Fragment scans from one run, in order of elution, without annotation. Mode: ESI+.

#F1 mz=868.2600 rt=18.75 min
1. 355.0262:19
2. 356.1334:17
3. 357.0800:40
4. 358.1430:12
5. 359.0298:21
6. 431.0592:12
7. 446.1985:8
8. 447.0829:11
9. 505.0655:13
10. 507.1696:12
11. 581.0929:10
12. 817.5632:14
13. 819.0147:100
14. 833.2377:24

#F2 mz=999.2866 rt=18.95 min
1. 281.1216:16
2. 283.0478:15
3. 356.0361:21
4. 357.1005:25
5. 371.0523:19
6. 372.1730:18
7. 429.0963:55
8. 431.0922:40
9. 502.9409:61
10. 503.9340:25
11. 505.0874:48
12. 963.7797:19
13. 964.5976:18
14. 965.2525:100

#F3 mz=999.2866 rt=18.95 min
1. 281.0471:12
2. 282.0555:13
3. 341.0179:10
4. 341.9698:7
5. 355.0281:29
6. 356.0163:11
7. 371.0574:25
8. 372.0432:7
9. 428.9786:62
10. 430.0323:42
11. 503.0067:35
12. 504.0478:34
13. 519.1128:15
14. 963.9896:100

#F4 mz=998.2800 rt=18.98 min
1. 267.0757:9
2. 268.9873:6
3. 281.0015:36
4. 340.9846:17
5. 355.0519:63
6. 370.9856:27
7. 428.9791:82
8. 445.1460:18
9. 502.0948:6
10. 503.0043:53
11. 518.9982:9
12. 725.1196:9
13. 961.7188:17
14. 962.9971:100

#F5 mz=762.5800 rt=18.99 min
1. 124.9997:5
2. 184.0731:100
3. 185.0767:43
4. 186.0775:44
5. 187.0811:10
6. 188.0821:2

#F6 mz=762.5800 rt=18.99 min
1. 184.0239:100
2. 185.0255:53
3. 186.0184:61
4. 187.0246:13
5. 188.0728:3

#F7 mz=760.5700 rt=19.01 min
1. 184.0064:100
2. 185.0094:27
3. 185.9899:10

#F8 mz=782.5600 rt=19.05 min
1. 183.9893:19
2. 597.4155:4
3. 598.4274:20
4. 599.4427:8
5. 721.6233:14
6. 722.4233:100
7. 723.3677:44

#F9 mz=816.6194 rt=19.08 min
1. 184.1300:6
2. 502.5901:4
3. 503.2603:7
4. 504.4316:8
5. 505.4254:4
6. 526.3494:3
7. 631.6345:7
8. 664.4640:3
9. 675.1974:39
10. 675.9182:4
11. 756.5773:3
12. 757.6443:7
13. 758.5912:100
14. 799.7155:11

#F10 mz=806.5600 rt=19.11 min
1. 146.9817:51
2. 184.0731:17
3. 465.2366:3
4. 601.5190:29
5. 623.5006:100
6. 747.4928:63
7. 806.5660:39

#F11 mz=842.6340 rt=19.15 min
1. 124.9999:3
2. 146.9815:16
3. 184.0730:100
4. 433.7308:2
5. 436.1283:2
6. 600.7007:2
7. 637.5156:6
8. 659.5001:31
9. 665.9401:3
10. 689.5060:3
11. 752.0421:2
12. 775.2382:2
13. 783.4904:5
14. 818.7002:2

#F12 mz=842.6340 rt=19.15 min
1. 184.0498:6
2. 659.4033:12
3. 783.3590:100
4. 784.4559:72

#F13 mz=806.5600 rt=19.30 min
1. 146.9817:56
2. 184.0732:18
3. 465.2372:4
4. 601.5192:32
5. 623.5009:100
6. 747.4932:51
7. 806.5667:29

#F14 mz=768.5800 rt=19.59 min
1. 184.0106:100
2. 184.9803:28
3. 185.9750:8
4. 481.3362:2
5. 526.2805:3
6. 527.2897:9
7. 528.2828:4
8. 585.4384:4
9. 709.4074:16

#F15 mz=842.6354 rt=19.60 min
1. 183.9651:18
2. 550.1964:3
3. 659.4628:5
4. 782.4409:7
5. 783.4749:64
6. 784.5063:100
7. 785.1116:4
8. 842.6271:2

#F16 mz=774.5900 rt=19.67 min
1. 184.0317:100
2. 185.0358:23
3. 186.0564:7
4. 385.3183:11
5. 390.2579:34
6. 649.6383:6
7. 650.5027:13
8. 715.5494:3
9. 756.5090:6

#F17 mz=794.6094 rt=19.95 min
1. 184.0021:78
2. 611.4687:23
3. 734.7538:7
4. 735.4556:100

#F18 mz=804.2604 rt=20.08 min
1. 237.0497:24
2. 311.0659:3
3. 533.0866:4
4. 754.2422:11
5. 755.1398:100

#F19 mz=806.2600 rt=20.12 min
1. 163.0602:3
2. 184.0729:9
3. 223.0635:4
4. 237.0791:100
5. 238.0797:27
6. 239.0755:27
7. 311.0977:6
8. 312.0989:2
9. 313.0955:3
10. 623.4982:3

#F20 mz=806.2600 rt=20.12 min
1. 237.0495:14
2. 238.0758:4
3. 239.0733:5
4. 623.4871:2
5. 747.4662:8
6. 756.2582:13
7. 757.1603:100

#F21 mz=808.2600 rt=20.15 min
1. 146.9815:3
2. 184.0730:45
3. 207.0677:2
4. 223.0655:2
5. 237.0791:100
6. 238.0796:46
7. 239.0756:66
8. 240.0767:13
9. 241.0714:6
10. 311.0975:4
11. 312.0980:3
12. 313.0951:5
13. 602.5219:2
14. 624.5045:5

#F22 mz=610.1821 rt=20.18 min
1. 147.0656:5
2. 149.0448:14
3. 221.0844:32
4. 239.0950:9
5. 266.9989:12
6. 281.0512:22
7. 285.0097:19
8. 299.0616:13
9. 326.9656:3
10. 344.9767:3
11. 355.0699:100
12. 400.9844:16
13. 415.0369:10
14. 418.9950:5

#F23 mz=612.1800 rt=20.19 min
1. 149.0447:28
2. 221.0842:44
3. 223.0806:17
4. 266.9986:15
5. 281.0510:25
6. 283.0481:17
7. 285.0095:27
8. 287.0065:18
9. 299.0615:14
10. 355.0696:69
11. 356.0703:48
12. 357.0672:100
13. 402.9821:24
14. 417.0340:13

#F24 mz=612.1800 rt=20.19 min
1. 221.0888:4
2. 223.0534:3
3. 281.0097:5
4. 282.0444:2
5. 283.0394:3
6. 355.0600:65
7. 356.0793:50
8. 357.0481:100
9. 371.0488:3
10. 372.1301:2
11. 373.0606:5
12. 579.0709:8
13. 595.0565:4

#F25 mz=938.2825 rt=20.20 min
1. 149.0444:12
2. 221.0845:11
3. 223.0639:18
4. 225.0426:14
5. 237.0792:74
6. 266.9994:25
7. 281.0510:41
8. 285.0098:36
9. 299.0612:21
10. 341.0173:52
11. 355.0697:100
12. 359.0290:34
13. 415.0363:7
14. 429.0869:13

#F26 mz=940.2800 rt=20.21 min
1. 281.1430:14
2. 341.0948:21
3. 355.0761:49
4. 356.1247:26
5. 357.0528:42
6. 371.1242:17
7. 429.0404:73
8. 430.0784:58
9. 431.0675:82
10. 445.0709:14
11. 505.1050:13
12. 890.3380:51
13. 891.1456:100
14. 905.3214:35

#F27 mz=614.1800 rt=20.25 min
1. 149.0446:22
2. 151.0414:14
3. 221.0839:25
4. 223.0804:35
5. 268.9955:15
6. 283.0479:21
7. 287.0063:25
8. 355.0691:19
9. 356.0697:23
10. 357.0669:100
11. 358.0674:42
12. 359.0648:61
13. 402.9807:13
14. 404.9785:18

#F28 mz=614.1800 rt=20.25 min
1. 221.1763:3
2. 222.1524:2
3. 223.1077:3
4. 282.0803:3
5. 283.0441:5
6. 355.0757:19
7. 356.0884:25
8. 357.0743:100
9. 358.0983:43
10. 359.0560:67
11. 373.1219:5
12. 374.2725:3
13. 581.0809:11
14. 597.1545:6

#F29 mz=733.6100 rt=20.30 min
1. 184.0731:100
2. 185.0768:26
3. 186.0775:11

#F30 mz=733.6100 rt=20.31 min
1. 183.9655:100
2. 185.0087:32
3. 186.0684:12
4. 609.6155:3
5. 715.5164:17

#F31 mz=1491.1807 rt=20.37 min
1. 731.5625:62
2. 745.6434:4
3. 760.5379:96
4. 774.5803:10
5. 863.7562:3
6. 942.9702:9
7. 943.6030:100
8. 1432.0468:2

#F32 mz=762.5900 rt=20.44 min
1. 184.0448:100
2. 185.0409:26
3. 186.0290:11

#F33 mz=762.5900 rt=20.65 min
1. 184.0199:100
2. 185.0094:32
3. 186.1038:12
4. 378.2509:8
5. 385.3583:4

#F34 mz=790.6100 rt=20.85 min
1. 124.9997:3
2. 184.0732:100
3. 185.0769:39
4. 186.0776:42
5. 187.0813:8

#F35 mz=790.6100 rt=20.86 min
1. 183.9507:100
2. 184.9598:42
3. 185.9579:44
4. 187.0416:9
5. 187.9557:2

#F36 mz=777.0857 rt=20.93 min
1. 183.9971:100
2. 185.0095:29
3. 185.9954:15
4. 237.0321:4
5. 237.9928:4
6. 292.1803:3
7. 387.2983:28
8. 390.1976:91
9. 392.3206:4
10. 416.3250:5
11. 418.4033:2
12. 634.5768:2
13. 652.5390:10
14. 758.4540:20

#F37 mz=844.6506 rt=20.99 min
1. 184.1341:15
2. 550.3969:3
3. 785.5603:14
4. 786.5933:100

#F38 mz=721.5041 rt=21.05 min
1. 99.8762:5
2. 144.1657:5
3. 184.0731:100
4. 185.0765:17
5. 239.0868:6
6. 280.2991:14
7. 355.8541:5
8. 457.0933:5
9. 495.2345:9
10. 535.9371:5
11. 594.9396:4
12. 607.3615:5

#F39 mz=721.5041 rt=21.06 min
1. 184.0633:100
2. 184.9919:20
3. 280.3249:60
4. 379.3358:11
5. 426.2542:14
6. 537.5593:15
7. 575.4411:19
8. 580.5729:29
9. 596.6547:19
10. 597.5181:57
11. 662.7809:11
12. 663.4893:22
13. 676.7578:13
14. 703.8858:20

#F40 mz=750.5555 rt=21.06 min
1. 131.0854:2
2. 146.9817:37
3. 184.0732:100
4. 185.0766:20
5. 186.0777:7
6. 361.2742:6
7. 387.2894:10
8. 390.2751:3
9. 603.5351:4
10. 604.5379:11
11. 625.5210:5
12. 626.5181:15

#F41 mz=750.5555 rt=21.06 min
1. 183.9627:25
2. 184.9908:7
3. 359.2427:3
4. 361.1654:7
5. 364.1515:15
6. 387.2362:4
7. 390.1729:29
8. 392.2183:7
9. 625.4500:61
10. 626.4424:100
11. 663.3602:7
12. 706.3829:3
13. 707.3789:6
14. 732.4121:6

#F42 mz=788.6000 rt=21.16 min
1. 183.9940:100
2. 184.9919:22
3. 185.9661:7
4. 504.1949:2

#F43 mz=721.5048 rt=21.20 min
1. 124.9996:3
2. 184.0731:100
3. 185.0769:26
4. 186.0776:14

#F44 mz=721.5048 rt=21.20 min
1. 184.0034:100
2. 185.0233:43
3. 186.0195:14
4. 478.3879:2
5. 479.3656:5
6. 480.4103:6
7. 575.6465:3
8. 596.6224:4
9. 597.5831:7
10. 661.4303:3

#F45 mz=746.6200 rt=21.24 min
1. 183.9932:100
2. 185.0011:16
3. 603.4841:5
4. 604.5210:9
5. 605.4729:67
6. 728.5511:11

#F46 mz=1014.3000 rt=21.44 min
1. 281.0841:66
2. 340.9655:25
3. 355.1480:45
4. 356.1248:25
5. 373.0429:15
6. 429.1207:85
7. 430.0847:71
8. 431.1132:65
9. 503.1211:81
10. 504.0635:71
11. 505.1348:93
12. 964.5001:56
13. 965.2387:100
14. 979.1668:57

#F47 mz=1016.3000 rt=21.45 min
1. 283.0875:17
2. 354.9970:25
3. 356.0167:23
4. 372.7577:26
5. 429.0655:24
6. 431.0560:84
7. 432.0475:26
8. 505.0425:31
9. 506.0250:24
10. 507.0306:25
11. 965.4056:17
12. 966.2816:22
13. 967.2037:100
14. 981.2388:55

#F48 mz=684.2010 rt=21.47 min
1. 149.0447:29
2. 207.0322:10
3. 221.0842:46
4. 225.0427:28
5. 239.0950:12
6. 266.9988:10
7. 281.0510:18
8. 285.0096:18
9. 299.0614:12
10. 341.0175:100
11. 355.0697:57
12. 359.0283:66
13. 400.9842:17
14. 429.0883:29

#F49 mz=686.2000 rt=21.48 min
1. 149.0448:50
2. 221.0843:67
3. 225.0430:37
4. 341.0174:89
5. 342.0179:53
6. 343.0151:100
7. 355.0698:60
8. 356.0706:33
9. 357.0673:62
10. 359.0285:64
11. 360.0290:36
12. 361.0259:63
13. 429.0883:25
14. 431.0867:50

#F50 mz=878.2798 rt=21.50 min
1. 237.0566:21
2. 311.1130:3
3. 533.1867:2
4. 607.1065:6
5. 828.3323:15
6. 829.1865:100

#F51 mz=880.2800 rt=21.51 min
1. 163.0597:4
2. 207.0686:2
3. 223.0635:3
4. 237.0792:100
5. 238.0799:24
6. 239.0757:21
7. 311.0979:5

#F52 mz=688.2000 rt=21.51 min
1. 149.0446:43
2. 221.0840:45
3. 223.0801:33
4. 225.0433:27
5. 341.0174:36
6. 342.0175:39
7. 343.0149:100
8. 344.0153:42
9. 345.0125:40
10. 357.0673:55
11. 360.0286:27
12. 361.0255:70
13. 362.0252:31
14. 363.0236:33

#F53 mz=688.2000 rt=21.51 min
1. 341.0065:6
2. 342.0909:7
3. 342.9870:18
4. 344.0045:9
5. 344.9507:7
6. 356.0229:9
7. 357.0191:26
8. 358.0246:13
9. 359.0154:10
10. 429.0135:16
11. 430.0822:27
12. 431.0479:100
13. 432.0389:62
14. 433.0179:94

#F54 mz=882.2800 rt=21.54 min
1. 163.0602:4
2. 207.0684:2
3. 223.0640:5
4. 225.0583:2
5. 237.0792:100
6. 238.0796:45
7. 239.0755:56
8. 240.0766:9
9. 241.0722:4
10. 311.0979:4
11. 312.0982:3
12. 313.0950:5

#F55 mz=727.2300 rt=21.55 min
1. 337.2418:35
2. 353.1204:29
3. 364.2689:100
4. 365.2366:30
5. 390.2296:60
6. 391.2898:32
7. 447.3938:26
8. 544.6706:39
9. 618.3812:38
10. 629.5329:31
11. 667.3967:46
12. 682.5558:27
13. 709.6271:87
14. 710.6375:36

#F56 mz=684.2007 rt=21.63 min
1. 147.0654:9
2. 149.0447:28
3. 207.0321:10
4. 221.0842:49
5. 225.0427:26
6. 239.0949:13
7. 281.0508:19
8. 285.0096:15
9. 299.0615:11
10. 341.0174:100
11. 355.0696:68
12. 359.0283:68
13. 400.9840:17
14. 429.0882:42

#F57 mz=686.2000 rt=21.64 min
1. 149.0447:50
2. 221.0841:67
3. 223.0795:23
4. 225.0427:34
5. 341.0171:100
6. 342.0179:48
7. 343.0146:96
8. 355.0696:66
9. 356.0707:33
10. 357.0668:74
11. 359.0284:72
12. 360.0281:35
13. 361.0256:75
14. 431.0861:52

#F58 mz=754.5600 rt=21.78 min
1. 361.2477:15
2. 362.2634:27
3. 363.2611:16
4. 392.2960:67
5. 393.2837:100
6. 394.2571:55
7. 613.5165:4
8. 735.7360:4
9. 736.5352:27

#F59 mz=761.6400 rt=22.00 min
1. 184.0311:100
2. 185.0227:33
3. 186.0023:11
4. 743.6010:20

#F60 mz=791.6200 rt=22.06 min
1. 124.9997:4
2. 184.0732:100
3. 185.0768:29
4. 186.0775:20

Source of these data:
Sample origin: Homo sapiens
MS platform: LTQ Velos ETD
Study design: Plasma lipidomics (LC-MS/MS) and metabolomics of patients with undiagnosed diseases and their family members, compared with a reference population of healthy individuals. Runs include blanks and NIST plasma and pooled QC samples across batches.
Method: LC-MS/MS lipidomics, positive mode
Material: blood plasma
Clinical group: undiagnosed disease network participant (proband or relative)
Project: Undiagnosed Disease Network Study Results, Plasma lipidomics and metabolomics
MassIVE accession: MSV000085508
